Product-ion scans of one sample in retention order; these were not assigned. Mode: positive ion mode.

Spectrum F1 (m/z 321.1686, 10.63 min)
321.1644|1.00
303.1579|0.29
293.1507|0.14
285.1478|0.17
275.1630|0.29
261.1475|0.25
257.1533|0.32
253.0687|0.25
247.1314|0.14
243.1374|0.22
233.1153|0.14
215.1427|0.21
215.1059|0.13
201.1257|0.15
201.0892|0.14
191.1052|0.14
187.1100|0.15
161.0961|0.21
159.1156|0.19
149.0224|0.15
145.1002|0.13
119.0842|0.13

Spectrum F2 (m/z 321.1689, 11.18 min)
321.1653|1.00
303.1599|0.22
289.1446|0.15
285.1483|0.18
275.1628|0.27
261.1458|0.23
261.1122|0.16
257.1529|0.26
253.0704|0.22
243.1377|0.26
233.1166|0.18
229.1230|0.19
219.1381|0.15
215.1428|0.17
201.1279|0.16
197.1324|0.15
187.1117|0.15
177.0912|0.17
173.1324|0.15
173.0962|0.14
159.1167|0.14
149.0232|0.29

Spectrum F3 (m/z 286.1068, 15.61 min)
286.1042|1.00
271.1079|0.04
268.0967|0.52
93.0614|0.02
85.0642|0.03

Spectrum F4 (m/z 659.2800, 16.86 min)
469.1944|0.32
387.1514|0.35
386.1487|0.27
383.1574|0.59
382.1545|0.51
381.1517|0.41
369.1412|0.36
368.1397|0.40
367.1360|0.25
301.1154|0.23
300.1125|0.31
299.1102|0.42
297.1208|0.43
296.1183|0.63
295.1151|0.73
283.1042|0.61
282.1029|0.75
281.0992|1.00
213.0731|0.36
209.0782|0.42
196.0662|0.32
195.0626|0.67

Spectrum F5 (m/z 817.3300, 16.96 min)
541.2155|0.11
540.2123|0.08
473.1882|0.09
472.1829|0.07
455.1779|0.21
454.1759|0.21
453.1731|0.17
387.1526|0.11
386.1493|0.12
385.1455|0.16
369.1409|0.43
368.1387|0.57
367.1357|0.61
301.1149|0.07
300.1129|0.13
299.1096|0.19
283.1042|0.34
282.1024|0.58
281.0989|1.00
213.0721|0.10
196.0659|0.16
195.0622|0.39

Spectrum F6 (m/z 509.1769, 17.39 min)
509.1768|1.00
455.7153|0.01
423.1077|0.05
391.0524|0.08
321.1689|0.02
257.0756|0.04
256.2729|0.02
255.1502|0.02
235.0925|0.03
216.8553|0.01
194.0473|0.01
184.0723|0.06
171.0040|0.05
149.0222|0.04
109.1004|0.02
69.0693|0.02

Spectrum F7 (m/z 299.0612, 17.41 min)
282.1442|1.00
281.1890|0.79
281.1543|0.47
281.1333|0.53
271.1678|0.45
266.1121|0.63
253.1940|0.52
239.1790|0.62
239.1421|0.98
239.0879|0.49
229.1209|0.52
225.1273|0.72
225.0729|0.66
211.1479|0.60
197.1323|0.80
169.1023|0.51
159.1167|0.49
157.0998|0.46
145.1005|0.51
119.0848|0.62
105.0696|0.48
95.0852|0.43

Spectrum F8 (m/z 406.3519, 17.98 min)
107.0849|0.07
73.0645|1.00
55.0541|0.09

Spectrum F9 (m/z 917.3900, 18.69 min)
468.1889|0.13
467.1855|0.12
455.1766|0.14
454.1737|0.15
453.1710|0.14
385.1447|0.16
382.1559|0.20
381.1510|0.25
369.1409|0.23
368.1388|0.45
367.1355|0.61
300.1139|0.11
299.1084|0.19
296.1181|0.17
295.1144|0.31
283.1042|0.24
282.1021|0.54
281.0988|1.00
213.0728|0.13
209.0778|0.16
196.0658|0.14
195.0623|0.41

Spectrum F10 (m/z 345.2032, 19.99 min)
330.2031|0.96
299.2350|0.43
295.2379|0.88
285.1817|0.44
284.9451|0.45
273.1628|0.61
271.2006|0.48
237.2409|0.48
235.1453|0.44
232.2745|0.48
226.8242|0.43
216.0677|0.47
211.1472|0.73
197.1318|0.45
185.1305|0.73
173.0951|0.43
163.0740|0.47
147.1157|1.00
121.0999|0.50
109.1001|0.80
109.0640|0.61
81.0686|0.77

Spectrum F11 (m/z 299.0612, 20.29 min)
285.0256|0.83
284.1541|0.95
284.1177|0.76
281.1879|0.91
281.1537|0.54
273.9799|0.50
253.1936|0.61
239.1784|0.50
225.1246|0.85
211.1477|0.50
201.1269|0.73
197.1321|0.45
196.0759|0.45
185.1313|0.74
171.1177|0.60
159.1155|1.00
157.1012|0.54
123.9332|0.78
109.1005|0.52
95.0854|0.53
93.0688|0.50
84.0647|0.47

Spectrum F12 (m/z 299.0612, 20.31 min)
284.1555|0.64
284.1171|0.52
281.1891|1.00
281.1533|0.46
261.2057|0.40
254.1634|0.42
253.1956|0.42
239.1800|0.82
239.1430|0.47
235.1145|0.50
213.0738|0.70
211.1477|0.46
197.1325|0.91
183.1165|0.70
171.1178|0.80
157.1017|0.44
155.0852|0.62
133.1015|0.45
117.0544|0.41
109.1014|0.76
105.0694|0.49
95.0850|0.46

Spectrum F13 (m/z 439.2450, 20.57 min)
439.2404|1.00
421.3099|0.09
281.1929|0.07
239.1417|0.05
237.1629|0.05
229.1227|0.08
221.1544|0.05
173.1319|0.09
159.1164|0.07
151.1119|0.09
145.1015|0.08
135.1168|0.11
133.1010|0.07
131.0239|0.05
123.1168|0.10
121.1014|0.08
119.0856|0.08
109.1011|0.11
107.0851|0.07
97.1013|0.10
93.0698|0.08
81.0699|0.05

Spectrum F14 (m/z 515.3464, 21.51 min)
479.3694|1.00
367.2448|0.14
351.2502|0.20

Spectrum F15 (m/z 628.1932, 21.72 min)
446.3465|0.91
428.3363|0.18
418.3165|0.27
400.3055|0.16
341.2686|0.03
236.1488|1.00
162.1119|0.05
144.1016|0.14

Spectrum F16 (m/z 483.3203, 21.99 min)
447.3433|1.00
335.2194|0.09
295.2263|0.10
277.2150|0.05
169.1213|0.03
141.1267|0.03

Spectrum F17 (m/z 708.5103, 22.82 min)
551.3278|0.20
495.2652|1.00
472.3618|0.04
439.2025|0.35
383.1395|0.07
236.1482|0.03

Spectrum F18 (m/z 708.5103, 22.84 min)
551.3275|0.20
495.2650|1.00
439.2024|0.33
383.1408|0.07

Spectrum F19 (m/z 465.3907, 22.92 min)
383.0033|0.22
353.2656|1.00
353.2283|0.39
352.0240|0.25
349.7966|0.18
319.0224|0.18
273.0001|0.17
265.9421|0.18
212.8412|0.21
204.2125|0.22
185.1111|0.18
155.1528|0.24
125.8749|0.19
109.0643|0.16
90.9915|0.20
67.0583|0.18

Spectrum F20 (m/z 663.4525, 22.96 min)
551.3287|0.06
496.2689|0.15
495.2654|1.00
440.2058|0.10
439.2028|0.80
384.1441|0.03
383.1404|0.30
327.0780|0.04

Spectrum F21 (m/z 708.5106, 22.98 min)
607.3874|0.03
551.3278|0.19
495.2648|1.00
472.3595|0.04
439.2026|0.38
383.1389|0.07
236.1490|0.08
227.2001|0.08

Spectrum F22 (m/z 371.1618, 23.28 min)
371.1631|1.00
338.4170|0.05
329.1936|0.11
281.0175|0.06
255.0828|0.20
243.0961|0.05
227.1600|0.06
218.0069|0.05
174.8956|0.05
168.0690|0.06
135.0170|0.05
98.0457|0.05
89.0592|0.06
52.0171|0.05

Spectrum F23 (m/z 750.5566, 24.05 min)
705.4936|0.09
591.9269|0.05
579.3575|0.35
578.4624|0.05
453.2175|0.95
400.6808|0.05
395.1492|0.05
327.0777|1.00
293.2632|0.05
261.8868|0.05
257.1528|0.04
251.0437|0.08
154.1938|0.04
146.8766|0.04
137.0694|0.05
125.1550|0.04
85.1001|0.17
82.0520|0.04
81.9380|0.04
71.0847|0.14
69.9408|0.05
66.9991|0.05

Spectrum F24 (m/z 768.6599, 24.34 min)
768.6516|0.11
652.0811|0.04
478.5857|0.03
376.3202|1.00
371.3322|0.05
358.3086|0.06
348.3215|0.10
326.9644|0.03
286.2457|0.05
263.9426|0.05
230.8863|0.03
151.9230|0.03
150.9191|0.03
126.0547|0.31
124.0381|0.03
123.8376|0.03
117.0845|0.03
97.0999|0.07
83.0847|0.06
55.9991|0.04

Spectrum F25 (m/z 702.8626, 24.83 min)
226.9511|1.00
158.9638|0.69
90.9762|0.32

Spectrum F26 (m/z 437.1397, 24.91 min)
432.1338|0.64
414.1241|0.27
409.1178|0.14
352.1771|0.11
334.1669|1.00
329.1613|0.20
311.1505|0.33
273.1136|0.17
260.1068|0.21
247.0985|0.48
246.0910|0.33
236.0691|0.11
233.0834|0.13
222.0547|0.17
221.0469|0.16
219.0675|0.12
217.0517|0.17
207.0313|0.19
205.0517|0.59
203.0361|0.24
191.0361|0.23
116.9715|0.14

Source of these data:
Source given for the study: environmental samples
Acquired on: Q Exactive
Preparation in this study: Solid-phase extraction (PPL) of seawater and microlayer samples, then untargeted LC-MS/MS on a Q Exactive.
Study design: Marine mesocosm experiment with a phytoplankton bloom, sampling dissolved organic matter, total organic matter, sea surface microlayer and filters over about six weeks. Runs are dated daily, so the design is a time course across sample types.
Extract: solid-phase extraction (PPL)
Material: dissolved organic matter
Setting: seaspray mesocosm
Data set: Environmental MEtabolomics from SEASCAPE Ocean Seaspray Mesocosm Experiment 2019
